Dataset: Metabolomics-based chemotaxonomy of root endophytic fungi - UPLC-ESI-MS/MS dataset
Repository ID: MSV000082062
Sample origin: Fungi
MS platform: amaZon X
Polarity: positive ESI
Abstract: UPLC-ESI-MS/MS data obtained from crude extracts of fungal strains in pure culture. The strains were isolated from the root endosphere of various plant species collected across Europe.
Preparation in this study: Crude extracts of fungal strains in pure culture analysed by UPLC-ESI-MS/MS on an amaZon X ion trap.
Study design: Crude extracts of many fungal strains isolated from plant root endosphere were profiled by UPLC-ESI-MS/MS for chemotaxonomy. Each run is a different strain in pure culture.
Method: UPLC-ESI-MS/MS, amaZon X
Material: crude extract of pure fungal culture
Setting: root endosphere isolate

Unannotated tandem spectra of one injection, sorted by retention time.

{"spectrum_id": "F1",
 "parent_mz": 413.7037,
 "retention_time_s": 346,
 "mzs": [190.2094,249.0531,267.0153,326.6780,353.9561,376.0140,378.0912,394.1255,397.0718,412.2007],
 "intensities": [31,31,50,32,43,33,48,38,100,38]}

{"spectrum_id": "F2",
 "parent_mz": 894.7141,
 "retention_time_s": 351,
 "mzs": [315.8585,317.9211,333.9216,578.1270,596.1066,612.1633,614.2013,615.1812,748.4735,749.5074],
 "intensities": [22,27,70,64,59,15,83,22,100,43]}

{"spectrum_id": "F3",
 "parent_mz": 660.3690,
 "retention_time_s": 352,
 "mzs": [317.8882,333.9182,334.9138,379.9558,578.1510,579.0701,596.0797,597.1383,614.1529,615.1360],
 "intensities": [16,100,12,12,25,7,35,11,57,28]}

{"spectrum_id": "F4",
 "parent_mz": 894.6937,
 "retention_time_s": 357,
 "mzs": [482.2002,594.1387,614.1749,734.3972,746.4700,748.4832,749.3220,749.5782,840.1226,874.7444],
 "intensities": [17,17,33,15,13,100,16,20,19,14]}

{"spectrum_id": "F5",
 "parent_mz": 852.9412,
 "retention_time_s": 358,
 "mzs": [380.1463,398.1723,399.1993,706.4426,707.4308,708.4420,850.5037],
 "intensities": [6,22,7,100,44,11,7]}

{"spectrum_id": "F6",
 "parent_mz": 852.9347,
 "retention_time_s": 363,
 "mzs": [398.1827,399.1779,560.3184,706.4297,707.3986,708.4700],
 "intensities": [25,5,4,100,42,9]}

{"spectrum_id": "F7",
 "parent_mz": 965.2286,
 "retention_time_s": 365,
 "mzs": [398.1221,706.4660,707.4232,776.5207,818.6157,850.5411,851.5377,852.5103,853.5356,947.6471],
 "intensities": [5,18,13,5,5,100,46,19,6,6]}

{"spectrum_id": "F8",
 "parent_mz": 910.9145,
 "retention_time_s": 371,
 "mzs": [511.0428,602.4089,748.4777,749.4344,764.4942,765.4374,766.5072,850.5236,851.5258,890.2310],
 "intensities": [10,9,48,28,100,24,9,34,11,12]}

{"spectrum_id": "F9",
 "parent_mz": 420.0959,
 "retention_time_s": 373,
 "mzs": [384.0717,385.1432,400.0542,401.1077,402.0761,403.0880],
 "intensities": [9,4,9,23,100,22]}

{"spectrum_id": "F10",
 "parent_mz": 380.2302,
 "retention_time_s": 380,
 "mzs": [231.0759,294.0359,332.1138,344.0588,345.0441,360.0623,362.0844,363.1261],
 "intensities": [5,4,6,16,7,4,100,26]}

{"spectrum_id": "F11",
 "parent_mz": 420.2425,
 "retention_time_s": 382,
 "mzs": [384.0819,400.0257,401.1490,402.0853,403.0636],
 "intensities": [11,7,10,100,30]}

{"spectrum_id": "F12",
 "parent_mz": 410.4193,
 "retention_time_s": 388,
 "mzs": [150.0442,151.0750,178.0618,204.0654,267.0728,378.0268,378.1948,392.0864,393.1359,394.1584],
 "intensities": [65,7,7,44,10,12,8,51,100,17]}

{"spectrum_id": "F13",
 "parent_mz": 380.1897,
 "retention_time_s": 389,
 "mzs": [212.9582,265.1781,282.9952,294.0901,344.1959,351.0562,359.9950,362.0471,362.2007,363.1676],
 "intensities": [8,13,8,13,29,9,8,100,14,34]}

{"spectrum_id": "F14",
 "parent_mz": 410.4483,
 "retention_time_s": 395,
 "mzs": [150.0026,190.9868,203.9964,226.9594,252.1785,283.1156,390.7725,392.1355,393.1064,394.2020],
 "intensities": [98,31,44,27,31,27,25,96,36,100]}

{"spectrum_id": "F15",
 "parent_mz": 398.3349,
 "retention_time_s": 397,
 "mzs": [119.0651,147.0165,161.0746,213.0020,238.0336,378.1021,379.1109,379.9344,380.2225,396.0737],
 "intensities": [30,44,100,25,29,92,41,20,28,28]}

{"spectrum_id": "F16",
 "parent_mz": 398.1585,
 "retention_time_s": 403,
 "mzs": [126.0844,164.1158,198.0842,214.8968,243.9907,275.1469,285.0217,378.0651,380.1266,396.1351],
 "intensities": [31,25,34,33,36,21,23,79,48,100]}

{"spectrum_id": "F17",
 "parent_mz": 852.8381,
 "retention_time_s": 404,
 "mzs": [398.1744,399.2235,706.4316,707.4758,708.4736,799.3601],
 "intensities": [21,6,100,37,5,4]}

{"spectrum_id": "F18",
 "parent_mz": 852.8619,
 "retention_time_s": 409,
 "mzs": [367.0843,398.1582,399.2048,706.4459,707.4330,708.4378,776.0462,834.0988,850.5219],
 "intensities": [4,26,11,100,37,8,4,4,4]}

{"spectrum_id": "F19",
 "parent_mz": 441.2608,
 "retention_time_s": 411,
 "mzs": [278.9309,284.0347,387.1186,405.0768,406.1339,421.0794,422.0765,423.0541,424.0750],
 "intensities": [4,5,7,30,8,13,6,100,30]}

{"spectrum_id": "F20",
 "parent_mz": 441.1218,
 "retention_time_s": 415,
 "mzs": [280.9592,285.0518,310.9961,403.0916,404.0770,405.0750,421.0572,422.0042,423.0678,424.0887],
 "intensities": [9,13,14,11,10,31,50,14,100,26]}

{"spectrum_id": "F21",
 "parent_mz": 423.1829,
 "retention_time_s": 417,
 "mzs": [199.1010,237.1722,243.0157,280.9476,296.9615,312.0147,363.0395,403.0600,405.0410,406.0727],
 "intensities": [18,14,16,27,25,17,15,67,100,42]}

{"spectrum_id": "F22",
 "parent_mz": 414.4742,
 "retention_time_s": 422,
 "mzs": [150.0593,151.0912,161.0176,204.0510,382.1355,383.1329,394.0868,396.1467,397.1511,398.1513],
 "intensities": [100,11,10,79,38,9,13,81,40,10]}

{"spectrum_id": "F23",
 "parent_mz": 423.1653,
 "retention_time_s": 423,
 "mzs": [265.0577,280.9448,292.9414,311.0166,332.9425,349.1205,377.0939,403.0525,405.1189,406.0968],
 "intensities": [35,31,24,37,31,23,28,100,86,78]}

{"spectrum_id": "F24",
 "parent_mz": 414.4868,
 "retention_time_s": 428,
 "mzs": [124.0842,149.9962,150.1726,190.9915,204.0679,354.1331,395.1085,396.0986,397.1320,398.1847],
 "intensities": [15,33,24,27,100,22,19,55,62,20]}

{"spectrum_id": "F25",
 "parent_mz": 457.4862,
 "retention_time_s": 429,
 "mzs": [282.9576,297.0467,419.0081,420.0693,421.0632,422.0821,437.0534,437.9674,439.0292,440.1320],
 "intensities": [37,34,42,42,56,38,42,66,100,39]}

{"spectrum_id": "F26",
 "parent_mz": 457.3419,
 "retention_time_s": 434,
 "mzs": [256.9317,281.0073,283.0442,284.0035,419.0706,421.0876,437.0508,438.1021,439.1212,440.0740],
 "intensities": [8,12,29,8,27,21,100,38,60,25]}

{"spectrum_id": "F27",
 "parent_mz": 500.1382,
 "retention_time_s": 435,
 "mzs": [265.0839,304.9918,397.0770,420.2071,441.2311,455.1034,480.1419,481.1270,482.1241,483.2021],
 "intensities": [23,22,33,21,30,28,38,37,100,39]}

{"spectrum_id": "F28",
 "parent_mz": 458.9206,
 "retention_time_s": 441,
 "mzs": [263.0583,283.1184,421.1049,422.0684,423.1402,424.0317,439.0491,440.0847,441.0964,442.1213],
 "intensities": [15,15,53,25,33,15,81,45,100,42]}

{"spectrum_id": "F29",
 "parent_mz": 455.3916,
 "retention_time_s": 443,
 "mzs": [249.0457,283.0801,284.0192,366.9783,394.9904,419.0355,435.0421,436.1480,437.0613,438.0376],
 "intensities": [15,12,10,12,10,33,27,20,100,16]}

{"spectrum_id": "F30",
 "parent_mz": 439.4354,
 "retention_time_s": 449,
 "mzs": [265.1230,267.0972,283.0103,284.0576,285.0425,286.0802,375.0782,419.0477,421.0770,421.9826],
 "intensities": [11,31,41,34,100,13,7,20,38,10]}

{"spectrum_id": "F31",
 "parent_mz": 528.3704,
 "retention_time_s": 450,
 "mzs": [236.0721,372.0498,389.9673,474.1833,492.1575,493.2067,494.2062,495.1665,510.1924,511.2081],
 "intensities": [11,11,6,8,39,10,15,9,100,29]}

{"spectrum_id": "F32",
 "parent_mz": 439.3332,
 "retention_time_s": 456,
 "mzs": [265.0638,267.0505,283.0376,284.0401,285.0346,403.0552,404.0914,419.0563,421.0911,422.0932],
 "intensities": [23,45,51,34,48,37,18,80,100,83]}

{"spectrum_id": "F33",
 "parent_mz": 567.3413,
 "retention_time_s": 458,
 "mzs": [374.9604,375.9962,390.9161,481.1696,509.2137,513.0879,531.1246,547.1857,548.1790,549.1293],
 "intensities": [100,71,60,54,60,46,82,64,58,44]}

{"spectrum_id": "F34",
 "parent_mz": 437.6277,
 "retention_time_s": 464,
 "mzs": [240.9968,262.9378,281.0150,283.0043,302.9579,304.0409,419.0399,420.0677,421.0701,435.1458],
 "intensities": [11,13,8,16,100,15,65,37,22,10]}

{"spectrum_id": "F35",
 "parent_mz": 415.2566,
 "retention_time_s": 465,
 "mzs": [119.0608,126.9974,133.0365,151.0944,258.9429,276.9143,279.0073,294.9839,396.8734,397.0249],
 "intensities": [100,6,14,6,7,18,7,17,17,9]}

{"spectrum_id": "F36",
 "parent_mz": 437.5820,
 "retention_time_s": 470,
 "mzs": [239.0579,266.0824,267.0015,283.0282,379.4601,390.9835,392.9532,418.1194,419.0536,420.0528],
 "intensities": [23,23,43,50,20,25,23,24,100,30]}

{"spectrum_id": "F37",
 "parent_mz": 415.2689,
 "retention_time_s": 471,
 "mzs": [118.9945,133.0303,151.0357,176.9593,186.9904,218.1155,327.0842,395.0301,397.0016,398.1329],
 "intensities": [74,32,26,21,24,21,20,33,100,23]}

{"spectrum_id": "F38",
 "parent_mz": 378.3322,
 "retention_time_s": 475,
 "mzs": [159.0426,229.0524,231.0390,264.0532,293.0133,332.0877,333.1089,342.0942,360.1125,361.0684],
 "intensities": [6,8,17,6,8,25,9,34,100,16]}

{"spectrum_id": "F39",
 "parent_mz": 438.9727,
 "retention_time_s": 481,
 "mzs": [281.0216,283.0342,284.0593,285.0450,302.9524,303.9525,401.0311,403.0788,419.0380,421.0372],
 "intensities": [7,16,10,33,100,14,8,9,16,19]}

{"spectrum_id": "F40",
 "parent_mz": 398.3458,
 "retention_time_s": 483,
 "mzs": [119.0705,134.9279,177.1779,216.8656,262.9151,335.8347,367.2716,378.0354,379.9906,381.1129],
 "intensities": [100,8,11,8,42,9,8,10,74,18]}

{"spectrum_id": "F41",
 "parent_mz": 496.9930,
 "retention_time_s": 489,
 "mzs": [158.0216,325.1780,395.2106,414.7908,414.9971,415.9051,416.1217,417.1728,451.1482,478.1884],
 "intensities": [14,10,13,15,26,100,12,12,11,25]}

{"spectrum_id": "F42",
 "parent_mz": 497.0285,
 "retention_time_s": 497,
 "mzs": [212.9480,238.1169,305.0843,405.1093,416.0127,460.9671,477.9330,478.2414,479.0558,480.2217],
 "intensities": [28,31,30,25,96,48,36,27,60,100]}

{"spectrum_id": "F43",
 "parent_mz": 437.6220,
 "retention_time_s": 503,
 "mzs": [263.0542,266.9984,284.0112,285.0941,302.9364,305.0667,403.0446,418.0751,419.0970,421.0540],
 "intensities": [11,11,28,24,100,10,11,26,19,19]}

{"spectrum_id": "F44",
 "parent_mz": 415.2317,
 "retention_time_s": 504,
 "mzs": [114.9477,119.0539,120.1172,133.0388,246.9176,276.9612,278.9783,294.8968,396.9901],
 "intensities": [4,100,7,12,8,18,6,28,28]}

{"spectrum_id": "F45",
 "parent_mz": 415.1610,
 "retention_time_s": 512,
 "mzs": [115.0531,119.0442,120.0369,126.9695,132.9939,278.9282,294.9724,395.0708,396.0571,397.0218],
 "intensities": [6,100,14,8,7,7,41,6,9,24]}

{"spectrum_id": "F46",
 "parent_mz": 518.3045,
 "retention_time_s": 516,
 "mzs": [183.9484,185.0068,470.8882,480.1657,498.1049,500.2051,501.1776,501.3433],
 "intensities": [100,6,4,6,6,90,21,5]}

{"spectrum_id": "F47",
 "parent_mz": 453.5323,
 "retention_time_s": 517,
 "mzs": [175.0357,251.0108,312.0501,327.0517,375.1434,418.0881,433.0219,433.9084,435.0437,436.1647],
 "intensities": [71,55,48,65,63,38,53,36,100,44]}

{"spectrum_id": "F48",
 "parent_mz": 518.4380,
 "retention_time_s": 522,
 "mzs": [183.9669,498.2863,499.2891,500.1992,501.1882],
 "intensities": [25,19,6,100,31]}

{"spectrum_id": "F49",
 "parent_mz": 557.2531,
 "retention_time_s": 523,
 "mzs": [524.9717,525.9452,526.9773,537.3220,538.1740,538.9493,539.9578,555.0731],
 "intensities": [32,31,12,4,5,100,29,9]}

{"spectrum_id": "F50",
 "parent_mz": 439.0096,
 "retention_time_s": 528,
 "mzs": [223.1119,263.0848,265.0012,267.0831,302.9584,304.0223,419.0703,420.7936,421.0285,421.9888],
 "intensities": [13,22,61,33,100,38,25,13,23,18]}

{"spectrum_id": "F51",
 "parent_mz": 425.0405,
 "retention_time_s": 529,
 "mzs": [281.0773,282.9712,297.0299,311.0821,349.0880,389.1017,405.0486,406.1454,407.0900,408.0828],
 "intensities": [15,17,17,12,20,24,39,14,79,100]}

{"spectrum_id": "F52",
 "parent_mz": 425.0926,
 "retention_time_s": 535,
 "mzs": [201.0135,282.9963,310.0776,335.0529,379.0140,389.1774,405.0697,406.1482,407.1140,408.1187],
 "intensities": [23,24,23,27,20,24,66,52,100,51]}

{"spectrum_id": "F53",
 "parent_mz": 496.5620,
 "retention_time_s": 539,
 "mzs": [236.0172,478.2172,479.2039],
 "intensities": [11,100,33]}

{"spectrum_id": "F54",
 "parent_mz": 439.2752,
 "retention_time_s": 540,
 "mzs": [265.0370,267.0455,268.0733,283.0453,284.0184,285.0401,286.0003,293.0422,403.0886,421.0812],
 "intensities": [25,100,13,35,55,75,14,17,29,47]}

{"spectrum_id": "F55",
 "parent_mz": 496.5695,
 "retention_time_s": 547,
 "mzs": [236.0483,478.2386,479.1802],
 "intensities": [12,100,34]}

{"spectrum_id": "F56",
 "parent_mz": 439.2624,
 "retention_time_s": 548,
 "mzs": [210.9473,265.0112,267.0220,283.0450,284.0476,285.0538,403.0367,404.0541,418.9867,421.0390],
 "intensities": [17,24,100,45,45,55,26,14,15,55]}

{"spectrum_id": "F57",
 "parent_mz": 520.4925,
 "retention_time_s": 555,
 "mzs": [183.9718,431.1273,502.2037,503.1975],
 "intensities": [33,5,100,26]}

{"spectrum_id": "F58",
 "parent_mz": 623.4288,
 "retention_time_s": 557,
 "mzs": [349.0558,468.9523,480.1777,498.2555,576.0466,603.3193,604.2481,605.3458,606.2795,621.3475],
 "intensities": [81,47,67,31,53,69,38,63,40,100]}

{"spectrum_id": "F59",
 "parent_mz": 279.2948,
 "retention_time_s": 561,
 "mzs": [121.0393,135.0538,166.9450,173.0253,175.9401,177.0482,180.9976,205.0335,208.0020,209.0715],
 "intensities": [35,26,15,20,17,33,21,20,100,27]}

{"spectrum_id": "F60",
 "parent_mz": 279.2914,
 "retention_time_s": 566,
 "mzs": [119.0376,122.9500,134.9784,149.0588,173.0283,176.9842,190.0340,190.9244,206.9761,208.0011],
 "intensities": [12,12,22,24,15,62,13,23,44,100]}

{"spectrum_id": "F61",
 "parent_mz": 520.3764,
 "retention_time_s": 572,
 "mzs": [417.1419,418.1282,433.1486,434.1166,461.1215],
 "intensities": [37,10,100,28,5]}

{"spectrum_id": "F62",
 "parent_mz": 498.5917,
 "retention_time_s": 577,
 "mzs": [236.0116,480.2493,481.2350],
 "intensities": [11,100,35]}

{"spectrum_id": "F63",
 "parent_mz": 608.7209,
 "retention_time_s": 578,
 "mzs": [478.2095,479.2051,496.2163,497.2034],
 "intensities": [43,13,100,28]}

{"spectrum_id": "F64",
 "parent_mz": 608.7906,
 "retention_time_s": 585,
 "mzs": [478.2320,479.2121,496.2457,497.2337],
 "intensities": [45,17,100,30]}

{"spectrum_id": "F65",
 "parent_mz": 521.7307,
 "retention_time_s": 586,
 "mzs": [183.9777,417.1049,433.0978,434.1121,435.1504,461.1511,504.2266,505.2185],
 "intensities": [100,37,86,27,7,16,87,7]}

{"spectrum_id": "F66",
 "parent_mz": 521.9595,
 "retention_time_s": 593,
 "mzs": [183.9677,417.0950,433.0702,434.1868,502.2274,503.0912,504.2283,505.2192],
 "intensities": [36,8,18,6,5,8,100,22]}

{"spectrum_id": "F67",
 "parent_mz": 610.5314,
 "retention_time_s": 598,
 "mzs": [480.2379,481.2542,498.2616,499.2457],
 "intensities": [24,9,100,27]}

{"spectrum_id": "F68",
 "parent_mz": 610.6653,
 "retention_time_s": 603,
 "mzs": [480.2443,481.2404,498.2642,499.1844],
 "intensities": [52,13,100,19]}

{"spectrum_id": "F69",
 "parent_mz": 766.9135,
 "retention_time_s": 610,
 "mzs": [247.0773,291.1009,299.0804,335.0450,485.2200,623.2691,661.3537,705.4815,749.4509,750.3865],
 "intensities": [5,20,5,12,5,5,5,6,100,30]}

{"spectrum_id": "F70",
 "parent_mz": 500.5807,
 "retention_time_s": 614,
 "mzs": [236.0652,482.2648,483.2265],
 "intensities": [11,100,31]}

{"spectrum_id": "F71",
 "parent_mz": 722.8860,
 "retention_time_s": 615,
 "mzs": [254.9707,291.0746,334.9760,579.1758,617.3303,705.3686,706.3961],
 "intensities": [5,22,8,4,6,100,21]}

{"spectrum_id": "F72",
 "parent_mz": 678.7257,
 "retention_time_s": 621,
 "mzs": [291.0842,292.0449,335.0119,535.1575,617.2915,660.8336,661.3600,662.0543,662.3483],
 "intensities": [18,4,7,7,8,6,100,5,14]}

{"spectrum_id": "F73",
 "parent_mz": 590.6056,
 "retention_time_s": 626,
 "mzs": [291.1294,292.1238,447.0345,485.2064,573.2548,574.2743],
 "intensities": [16,4,8,5,100,17]}

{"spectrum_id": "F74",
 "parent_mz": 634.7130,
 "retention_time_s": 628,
 "mzs": [291.0761,335.0434,491.1536,492.1275,520.2086,529.2781,545.2493,589.1293,617.2868,618.3025],
 "intensities": [9,8,7,5,6,5,7,10,100,17]}

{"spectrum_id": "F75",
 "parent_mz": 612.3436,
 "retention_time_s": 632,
 "mzs": [482.2753,483.2506,498.2932,500.2818,501.2410],
 "intensities": [44,17,7,100,15]}

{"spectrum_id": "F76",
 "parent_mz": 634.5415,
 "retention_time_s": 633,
 "mzs": [335.0934,520.2075,521.1711,530.2169,545.2170,614.4021,615.3149,616.4781,617.3527,618.3093],
 "intensities": [9,17,14,17,14,9,12,18,100,25]}

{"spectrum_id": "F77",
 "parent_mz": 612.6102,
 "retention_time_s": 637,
 "mzs": [482.2689,483.2615,498.2747,500.2835,501.2603],
 "intensities": [48,18,7,100,27]}

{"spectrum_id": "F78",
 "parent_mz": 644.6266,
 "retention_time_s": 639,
 "mzs": [257.0949,265.0179,301.1278,371.0720,433.1691,459.0836,583.1647,586.2435,627.3854,628.3607],
 "intensities": [10,6,11,9,5,18,6,8,100,25]}

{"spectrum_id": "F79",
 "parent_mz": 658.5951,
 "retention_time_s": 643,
 "mzs": [282.0010,459.0825,584.3104,585.2532,611.2803,638.3708,639.2161,640.3441,641.3116],
 "intensities": [5,5,72,22,5,13,6,100,52]}

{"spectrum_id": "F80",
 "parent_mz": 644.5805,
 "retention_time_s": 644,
 "mzs": [177.0460,413.9594,459.0924,465.1157,526.1788,624.3765,625.2311,626.2055,626.4547,627.3409],
 "intensities": [17,15,31,17,15,20,22,26,19,100]}

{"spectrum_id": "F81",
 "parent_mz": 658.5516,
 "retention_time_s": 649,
 "mzs": [375.2430,459.0679,494.3417,500.1740,638.3207,638.5807,639.3022,640.4323,641.3492,642.4488],
 "intensities": [10,14,11,10,21,16,9,41,100,18]}

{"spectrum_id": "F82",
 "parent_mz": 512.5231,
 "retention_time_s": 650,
 "mzs": [320.0232,327.0421,431.0399,449.0497,465.0612,492.1405,493.2572,494.2675,495.1906,496.1196],
 "intensities": [8,34,11,10,10,30,12,11,100,18]}

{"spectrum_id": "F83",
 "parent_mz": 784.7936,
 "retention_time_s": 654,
 "mzs": [376.9307,454.9624,527.1240,699.8699,746.5259,764.5359,765.4848,766.5386,767.1519,767.3589],
 "intensities": [22,32,26,23,35,60,100,88,35,38]}

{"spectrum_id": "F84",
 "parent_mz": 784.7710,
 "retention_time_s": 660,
 "mzs": [467.1342,502.0532,738.1992,742.0146,764.2505,764.6186,765.5109,765.8051,766.6546,767.3398],
 "intensities": [78,40,46,33,62,56,100,34,44,40]}

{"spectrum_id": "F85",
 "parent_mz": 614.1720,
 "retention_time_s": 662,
 "mzs": [370.8031,415.0425,416.0261,482.2313,483.1878,500.2531,501.2991,594.2678,597.0587,597.3616],
 "intensities": [10,100,10,16,9,86,31,9,9,28]}

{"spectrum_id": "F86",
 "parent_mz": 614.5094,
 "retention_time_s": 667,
 "mzs": [415.0358,416.0237,482.1786,483.2247,484.2916,485.3017,500.3017,501.2186,502.3157,597.3559],
 "intensities": [100,12,13,11,30,11,68,16,53,22]}

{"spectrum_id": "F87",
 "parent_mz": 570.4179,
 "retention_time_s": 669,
 "mzs": [176.9657,311.1267,354.2836,371.0253,372.0736,408.1443,524.2145,550.2036,553.3257,554.2724],
 "intensities": [5,4,4,100,15,5,5,6,32,13]}

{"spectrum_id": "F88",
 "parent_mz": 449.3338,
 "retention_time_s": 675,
 "mzs": [269.0159,308.1156,326.0847,333.8967,385.1464,404.1451,412.0890,429.1562,430.2419,431.0163],
 "intensities": [39,28,32,27,29,33,39,100,37,44]}

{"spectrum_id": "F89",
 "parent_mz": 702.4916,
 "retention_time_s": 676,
 "mzs": [271.0482,283.1147,315.0624,421.2665,503.1580,682.6167,683.6270,684.4150,685.3709,686.2611],
 "intensities": [8,9,9,8,21,100,59,23,89,15]}

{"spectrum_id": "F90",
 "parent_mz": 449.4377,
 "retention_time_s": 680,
 "mzs": [293.1176,304.9434,365.9905,368.2900,387.0843,401.1109,401.9595,429.1631,429.9375,430.9529],
 "intensities": [37,30,31,38,26,42,29,100,37,53]}

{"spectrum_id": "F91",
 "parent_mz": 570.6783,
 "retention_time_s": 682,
 "mzs": [315.1000,371.0590,552.7759,553.2847,554.2870],
 "intensities": [5,24,4,100,21]}

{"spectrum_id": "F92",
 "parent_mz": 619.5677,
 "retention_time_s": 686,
 "mzs": [499.2466,500.2611,539.2227],
 "intensities": [100,26,10]}

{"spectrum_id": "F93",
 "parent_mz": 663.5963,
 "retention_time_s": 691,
 "mzs": [523.4166,543.3010,544.2806,551.2178,583.3123,607.3244],
 "intensities": [10,100,28,7,5,5]}

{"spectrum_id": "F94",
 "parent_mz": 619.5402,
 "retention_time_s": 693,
 "mzs": [499.2177,500.2455,506.1251,539.2087,543.2205,561.1321,599.2925,600.2887,601.3123,602.4002],
 "intensities": [100,22,8,18,8,8,36,15,10,21]}

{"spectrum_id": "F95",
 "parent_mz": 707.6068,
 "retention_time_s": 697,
 "mzs": [587.3138,588.3378,607.3205,663.3926,687.2817,687.4958,688.3033,688.5308,689.4283,690.5540],
 "intensities": [100,31,9,14,10,11,8,11,22,18]}

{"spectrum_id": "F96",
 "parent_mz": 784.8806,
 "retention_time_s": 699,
 "mzs": [527.2753,599.5231,746.6399,748.6022,764.5574,765.3849,765.6308,766.3142,766.6445,767.5182],
 "intensities": [40,44,49,41,100,61,41,41,44,59]}

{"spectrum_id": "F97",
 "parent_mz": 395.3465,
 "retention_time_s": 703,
 "mzs": [251.0334,269.0546,271.0590,293.0847,307.0660,311.0868,325.0852,375.0838,377.1217,378.1902],
 "intensities": [38,28,18,41,19,100,15,19,85,16]}

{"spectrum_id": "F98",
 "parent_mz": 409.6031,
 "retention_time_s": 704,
 "mzs": [187.0492,189.0544,267.0813,281.0619,283.0200,284.9857,307.0297,351.1004,381.1347,391.1324],
 "intensities": [31,20,38,27,33,40,29,71,89,100]}

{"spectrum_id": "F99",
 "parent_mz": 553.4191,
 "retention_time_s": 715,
 "mzs": [257.0909,380.9776,418.9949,419.9326,470.1165,510.1517,517.0935,524.0844,533.0546,536.2682],
 "intensities": [8,10,100,9,9,15,9,11,15,12]}

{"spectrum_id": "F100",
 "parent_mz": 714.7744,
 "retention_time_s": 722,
 "mzs": [310.0143,433.1617,623.3933,640.4208,641.4109,694.3349,694.6582,695.4515,696.4147,697.3794],
 "intensities": [5,8,9,71,20,5,5,6,100,44]}
